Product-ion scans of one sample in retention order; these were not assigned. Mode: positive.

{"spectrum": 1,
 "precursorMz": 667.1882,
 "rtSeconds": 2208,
 "mz": [149.044,221.083,225.042,239.094,285.007,299.063,300.059,341.020,355.069,356.071,359.029,360.030,361.030,429.087],
 "intensity": [21,20,21,39,18,14,14,30,36,18,100,50,26,32]}

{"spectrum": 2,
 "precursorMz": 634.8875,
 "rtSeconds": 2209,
 "mz": [131.070,133.085,158.964,176.977,177.115,226.952,228.955,246.819,247.197,255.243,291.231,292.235,294.939,362.929],
 "intensity": [5,11,28,5,4,100,5,5,11,5,4,7,7,6]}

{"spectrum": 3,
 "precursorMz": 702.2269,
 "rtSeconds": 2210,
 "mz": [223.065,226.952,281.052,297.084,299.064,341.020,355.072,356.072,357.068,359.030,371.102,372.103,429.090,430.090],
 "intensity": [41,11,10,17,24,10,100,29,15,26,33,15,32,12]}

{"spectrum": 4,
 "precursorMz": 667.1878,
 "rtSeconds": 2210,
 "mz": [149.045,225.045,239.096,281.051,285.012,299.062,341.019,355.069,359.030,360.030,361.026,429.092,430.089,431.091],
 "intensity": [21,21,48,16,16,19,48,50,100,33,27,21,19,17]}

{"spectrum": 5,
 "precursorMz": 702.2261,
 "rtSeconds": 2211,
 "mz": [223.065,226.952,281.051,297.083,299.064,341.018,355.072,356.072,357.070,359.028,371.102,372.105,429.091,430.091],
 "intensity": [41,14,14,19,25,13,100,33,19,33,43,15,40,13]}

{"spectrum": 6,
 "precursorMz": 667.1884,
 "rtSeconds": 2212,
 "mz": [149.046,221.086,225.043,226.953,239.095,285.008,299.060,341.019,355.071,359.028,360.029,361.027,429.089,430.088],
 "intensity": [20,29,29,13,21,16,29,36,33,100,30,26,40,21]}

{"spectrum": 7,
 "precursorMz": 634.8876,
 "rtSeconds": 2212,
 "mz": [133.085,158.965,167.108,177.111,209.115,226.952,255.240,265.170,273.234,291.231,294.939,309.281,362.927,430.916],
 "intensity": [12,23,6,5,5,100,6,6,5,9,14,6,6,6]}

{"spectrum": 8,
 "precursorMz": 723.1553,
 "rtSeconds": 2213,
 "mz": [142.943,158.963,184.076,189.166,226.959,315.182,318.085,420.882,451.177,451.309,578.543,587.471,685.448,709.802],
 "intensity": [83,100,96,83,96,74,87,83,87,87,70,83,61,83]}

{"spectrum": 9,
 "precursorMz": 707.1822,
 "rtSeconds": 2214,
 "mz": [223.063,299.070,355.072,356.071,357.069,358.070,359.065,360.031,361.028,371.100,372.103,373.098,430.091,431.088],
 "intensity": [30,22,58,56,100,34,17,19,24,25,20,31,21,30]}

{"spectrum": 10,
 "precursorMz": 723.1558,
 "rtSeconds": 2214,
 "mz": [146.106,176.066,226.952,253.103,270.979,296.194,362.923,721.432],
 "intensity": [96,100,63,83,79,88,92,79]}

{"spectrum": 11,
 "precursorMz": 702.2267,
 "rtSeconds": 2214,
 "mz": [223.064,226.952,285.011,297.083,299.063,355.071,356.071,357.069,359.029,360.031,371.102,372.102,429.090,430.091],
 "intensity": [39,11,11,20,26,100,36,15,32,11,43,14,35,17]}

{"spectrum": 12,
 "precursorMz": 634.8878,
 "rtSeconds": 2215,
 "mz": [133.087,158.963,177.117,200.947,226.952,253.141,255.245,273.217,291.232,294.939,309.282,327.203,362.926,364.962],
 "intensity": [6,37,9,6,100,6,6,6,12,14,10,6,10,7]}

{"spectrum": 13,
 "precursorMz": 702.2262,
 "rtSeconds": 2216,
 "mz": [223.064,226.952,281.051,285.010,297.082,299.062,355.070,356.071,357.067,359.029,371.101,372.102,429.089,430.088],
 "intensity": [37,13,12,10,19,24,100,29,17,26,35,13,29,13]}

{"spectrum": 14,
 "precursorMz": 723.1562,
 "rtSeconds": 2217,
 "mz": [158.959,177.108,184.075,200.953,226.953,315.195,328.883,336.929,341.191,362.925,392.219,451.159,452.161,721.390],
 "intensity": [37,57,63,60,100,69,63,49,60,94,54,54,57,54]}

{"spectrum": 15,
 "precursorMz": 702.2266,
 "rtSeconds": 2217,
 "mz": [223.063,224.064,226.951,281.050,297.081,299.063,355.069,356.070,357.068,359.028,371.101,372.102,373.091,429.089],
 "intensity": [39,14,14,14,19,25,100,32,16,26,41,15,11,30]}

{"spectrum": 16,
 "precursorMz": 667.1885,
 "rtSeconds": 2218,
 "mz": [149.046,167.054,221.084,225.044,226.952,239.094,299.060,341.019,355.068,359.027,360.027,361.028,429.086,430.083],
 "intensity": [33,18,19,21,32,42,21,38,47,100,25,27,26,15]}

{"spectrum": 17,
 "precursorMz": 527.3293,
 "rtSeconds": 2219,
 "mz": [169.047,187.059,211.130,212.133,229.139,339.175,357.190,358.190,359.195,381.261,382.265,383.268,525.286],
 "intensity": [9,15,75,10,5,5,78,19,8,100,21,9,10]}

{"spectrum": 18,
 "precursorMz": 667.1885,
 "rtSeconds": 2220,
 "mz": [147.068,149.044,221.085,226.954,239.096,285.010,341.022,342.020,355.072,356.071,359.031,360.032,361.028,429.092],
 "intensity": [14,16,16,18,33,14,22,20,38,15,100,28,19,30]}

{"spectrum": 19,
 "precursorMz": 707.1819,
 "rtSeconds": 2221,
 "mz": [223.064,225.061,297.085,355.071,356.072,357.069,358.070,359.029,361.029,371.103,372.104,373.101,431.088,707.172],
 "intensity": [5,3,3,10,7,8,3,3,3,4,3,8,4,100]}

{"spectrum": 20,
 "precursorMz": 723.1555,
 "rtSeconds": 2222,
 "mz": [186.116,200.964,226.953,247.198,316.018,336.936,365.138,374.106,379.169,540.882,721.490],
 "intensity": [42,46,100,48,42,35,40,40,54,40,31]}

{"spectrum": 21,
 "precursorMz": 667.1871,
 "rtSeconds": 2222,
 "mz": [149.046,167.055,221.086,225.045,239.097,285.010,299.064,341.019,355.070,356.075,359.030,360.028,429.089,430.090],
 "intensity": [28,16,22,54,39,24,23,37,61,23,100,27,31,22]}

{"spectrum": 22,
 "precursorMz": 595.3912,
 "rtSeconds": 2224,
 "mz": [226.945,256.067,269.249,281.057,283.262,300.070,310.314,438.922,525.289,561.302,595.383],
 "intensity": [8,7,9,5,5,6,6,6,6,6,100]}

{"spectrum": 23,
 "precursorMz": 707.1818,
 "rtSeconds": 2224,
 "mz": [223.065,224.065,299.064,355.070,356.070,357.069,358.067,360.028,361.025,371.102,372.102,373.098,430.090,431.089],
 "intensity": [45,22,28,68,64,100,33,23,28,23,26,33,26,42]}

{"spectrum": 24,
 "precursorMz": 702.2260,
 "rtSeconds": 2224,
 "mz": [223.064,281.051,285.008,297.083,299.062,341.017,355.070,356.070,357.068,359.029,371.102,372.103,429.089,430.089],
 "intensity": [37,11,8,14,21,9,100,26,20,25,34,10,21,11]}

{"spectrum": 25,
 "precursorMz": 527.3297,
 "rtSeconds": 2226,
 "mz": [169.047,187.059,211.131,212.134,357.189,358.194,359.195,381.262,382.265],
 "intensity": [15,8,72,14,85,18,6,100,28]}

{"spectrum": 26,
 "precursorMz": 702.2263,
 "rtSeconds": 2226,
 "mz": [223.064,281.052,285.011,297.083,299.063,355.071,356.072,357.069,359.029,371.103,372.104,429.091,430.090,445.119],
 "intensity": [42,16,9,17,25,100,31,16,28,39,9,36,12,9]}

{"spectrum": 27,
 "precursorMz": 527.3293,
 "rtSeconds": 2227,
 "mz": [169.048,187.058,211.131,212.134,357.189,358.193,359.194,381.263,382.265],
 "intensity": [10,7,76,9,100,12,4,80,17]}

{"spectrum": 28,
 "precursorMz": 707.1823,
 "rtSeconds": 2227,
 "mz": [223.064,224.064,299.064,355.071,356.072,357.068,358.069,360.030,371.101,372.104,373.099,430.090,431.086,447.121],
 "intensity": [48,31,32,86,80,100,39,24,38,24,46,23,39,28]}

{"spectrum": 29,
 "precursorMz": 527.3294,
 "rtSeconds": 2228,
 "mz": [169.047,187.058,211.130,212.134,357.188,358.191,359.192,381.260,382.263],
 "intensity": [12,9,77,10,78,14,4,100,20]}

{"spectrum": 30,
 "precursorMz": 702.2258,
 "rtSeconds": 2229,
 "mz": [223.063,281.051,285.009,297.082,299.062,355.069,356.071,357.068,359.028,371.101,372.102,373.093,429.088,430.088],
 "intensity": [46,13,14,21,39,100,37,19,32,51,16,12,36,21]}

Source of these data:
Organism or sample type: Pseudomonas aeruginosa
Acquired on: maXis
Study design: Pseudomonas aeruginosa PAO1 and a phzF2 transposon mutant were profiled by LC-MS/MS to see how the insertion changes specialized metabolite production. Mutant cultures were also supplemented with individual compounds (e.g. phenazines, quorum sensing signals) to test rescue, and the design relates to interkingdom interactions.
Preparation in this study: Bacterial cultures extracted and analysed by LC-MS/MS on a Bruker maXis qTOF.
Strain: PAO1 phzF2 transposon mutant
Genotype: phzF2 transposon insertion mutant
Treatment: pyocyanin
Project: Paeruginosa PAO1 - PhzF2 metabolomics
